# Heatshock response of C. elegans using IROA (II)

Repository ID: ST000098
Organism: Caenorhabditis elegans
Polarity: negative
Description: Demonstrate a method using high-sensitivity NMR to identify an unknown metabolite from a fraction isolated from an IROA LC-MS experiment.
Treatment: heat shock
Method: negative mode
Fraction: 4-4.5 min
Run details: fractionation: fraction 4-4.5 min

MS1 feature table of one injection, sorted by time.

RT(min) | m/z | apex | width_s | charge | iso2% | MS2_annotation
1.18 | 91.0039 | 9.4e6 | 5 | - | - |
1.18 | 87.0089 | 1.5e6 | 4 | - | - |
1.18 | 199.0007 | 1.0e6 | 6 | 1 | 21 |
1.22 | 387.1131 | 3.4e7 | 5 | 1 | 3 |
1.22 | 91.0039 | 1.0e7 | 6 | - | - |
1.22 | 341.1078 | 7.6e6 | 5 | 1 | - |
1.22 | 455.1003 | 5.7e6 | 5 | 1 | 4 |
1.22 | 429.1234 | 2.9e6 | 3 | 1 | - |
1.22 | 377.0844 | 2.2e6 | 5 | 1 | 28 |
1.22 | 404.1032 | 9.7e5 | 5 | - | - |
1.22 | 440.0243 | 9.5e5 | 5 | - | - |
1.22 | 523.0875 | 8.6e5 | 5 | - | - |
1.22 | 90.0191 | 7.6e5 | 6 | - | - |
1.24 | 154.9957 | 8.0e5 | 7 | 1 | 9 |
1.30 | 196.0721 | 1.5e7 | 5 | - | - |
1.30 | 204.0988 | 1.3e7 | 5 | 1 | - |
1.30 | 203.0956 | 8.3e6 | 5 | - | - |
1.30 | 197.0754 | 6.5e6 | 5 | 1 | 4 |
1.30 | 202.0923 | 3.0e6 | 5 | - | - |
1.30 | 264.0592 | 1.5e6 | 5 | - | - |
1.30 | 272.0861 | 1.3e6 | 5 | - | - |
1.30 | 271.0827 | 8.3e5 | 6 | - | - |
1.32 | 133.0139 | 8.4e6 | 5 | - | - |
1.32 | 134.0172 | 2.5e6 | 5 | - | - |
1.32 | 136.0239 | 2.3e6 | 5 | - | - |
1.34 | 112.9856 | 4.1e7 | 7 | 1 | 1 |
1.34 | 248.9595 | 6.8e6 | 5 | 1 | - |
1.34 | 152.9780 | 1.7e6 | 40 | 1 | - |
1.40 | 146.9381 | 2.3e6 | 41 | - | - |
1.40 | 235.9252 | 2.2e6 | 41 | - | - |
1.40 | 209.9261 | 8.7e5 | 41 | - | - |
1.40 | 158.9780 | 6.9e5 | 41 | - | - |
1.42 | 207.9304 | 2.3e6 | 41 | - | - |
1.42 | 310.9298 | 7.1e5 | 20 | - | - |
1.48 | 154.9737 | 3.1e6 | 41 | - | - |
1.48 | 180.9727 | 3.0e6 | 40 | 1 | - |
1.50 | 174.9555 | 1.1e7 | 41 | 1 | 1 |
1.54 | 89.0246 | 9.4e5 | 27 | - | - | C3H5O3-
1.55 | 242.9425 | 2.1e6 | 40 | - | - |
1.57 | 190.9278 | 3.6e6 | 41 | - | - |
1.59 | 134.8649 | 1.9e6 | 16 | - | - |
1.63 | 90.0279 | 1.4e6 | 5 | - | - |
1.65 | 89.0246 | 8.6e7 | 5 | 1 | 2 | C3H5O3-
1.65 | 286.9687 | 9.5e5 | 8 | 1 | - |
1.67 | 89.0246 | 1.1e8 | 7 | 1 | 2 | C3H5O3-
1.67 | 201.0374 | 1.8e7 | 5 | 1 | 3 |
1.67 | 157.0113 | 1.2e7 | 7 | 1 | 2 |
1.67 | 92.0347 | 5.1e6 | 5 | - | - |
1.67 | 218.9815 | 4.0e6 | 7 | 1 | 1 |
1.67 | 231.9667 | 3.2e6 | 5 | - | - |
1.67 | 263.0075 | 3.0e6 | 5 | 1 | - |
1.67 | 188.9486 | 2.1e6 | 7 | 1 | 7 |
1.67 | 187.0413 | 1.7e6 | 5 | 1 | - |
1.67 | 243.9671 | 1.7e6 | 5 | - | - |
1.67 | 152.9944 | 1.5e6 | 6 | 1 | - |
1.67 | 269.0245 | 1.5e6 | 5 | 1 | - |
1.67 | 233.9460 | 1.4e6 | 7 | 1 | - |
1.67 | 204.0474 | 1.4e6 | 5 | - | - |
1.67 | 224.9985 | 1.1e6 | 7 | 1 | - |
1.67 | 232.9748 | 1.1e6 | 5 | - | - |
1.67 | 178.9936 | 1.0e6 | 6 | 1 | - |
1.67 | 330.9948 | 1.0e6 | 5 | 1 | - |
1.67 | 146.9826 | 9.3e5 | 7 | - | - |
1.67 | 174.0014 | 9.1e5 | 5 | - | - |
1.73 | 91.0039 | 9.6e6 | 7 | - | - |
1.83 | 235.9252 | 2.4e6 | 75 | - | - |
1.83 | 207.9304 | 2.3e6 | 76 | - | - |
1.83 | 134.0468 | 1.4e6 | 5 | - | - |
1.83 | 139.0636 | 1.2e6 | 5 | - | - |
1.85 | 91.0039 | 1.0e7 | 15 | - | - |
1.85 | 150.0416 | 8.6e5 | 5 | - | - |
1.85 | 155.0584 | 7.8e5 | 5 | - | - |
1.89 | 88.9882 | 1.8e6 | 98 | - | - |
1.89 | 122.0244 | 1.6e6 | 6 | - | - |
1.89 | 128.0445 | 1.4e6 | 5 | - | - |
1.95 | 134.8649 | 1.9e6 | 19 | - | - |
1.97 | 132.8674 | 2.0e6 | 51 | - | - |
1.97 | 209.9261 | 8.8e5 | 76 | - | - |
2.00 | 147.0294 | 4.5e6 | 6 | - | - |
2.00 | 152.0461 | 2.5e6 | 6 | - | - |
2.00 | 151.0428 | 1.5e6 | 6 | - | - |
2.00 | 148.0328 | 1.1e6 | 6 | - | - |
2.08 | 91.0039 | 1.0e7 | 5 | - | - |
2.16 | 346.0546 | 3.0e6 | 5 | - | - | C10H13N5O7P-
2.16 | 356.0881 | 2.1e6 | 5 | 1 | - |
2.16 | 347.0581 | 1.7e6 | 5 | 1 | 15 |
2.16 | 355.0848 | 1.2e6 | 5 | - | - |
2.22 | 137.0352 | 1.7e6 | 5 | 1 | - |
2.40 | 172.0373 | 4.0e6 | 6 | - | - |
2.40 | 167.0205 | 3.8e6 | 5 | - | - |
2.40 | 171.0339 | 1.2e6 | 6 | - | - |
2.40 | 168.0239 | 1.0e6 | 6 | 1 | 21 |
2.42 | 91.0039 | 1.0e7 | 7 | - | - |
2.50 | 128.0349 | 1.4e7 | 6 | 1 | 1 |
2.50 | 91.0040 | 9.5e6 | 6 | - | - |
2.50 | 196.0220 | 2.3e6 | 6 | 1 | - |
2.50 | 133.0517 | 1.3e6 | 6 | - | - |
2.50 | 132.0483 | 7.5e5 | 6 | - | - |
2.52 | 154.9737 | 3.0e6 | 76 | - | - |
2.53 | 91.0039 | 1.0e7 | 16 | - | - |
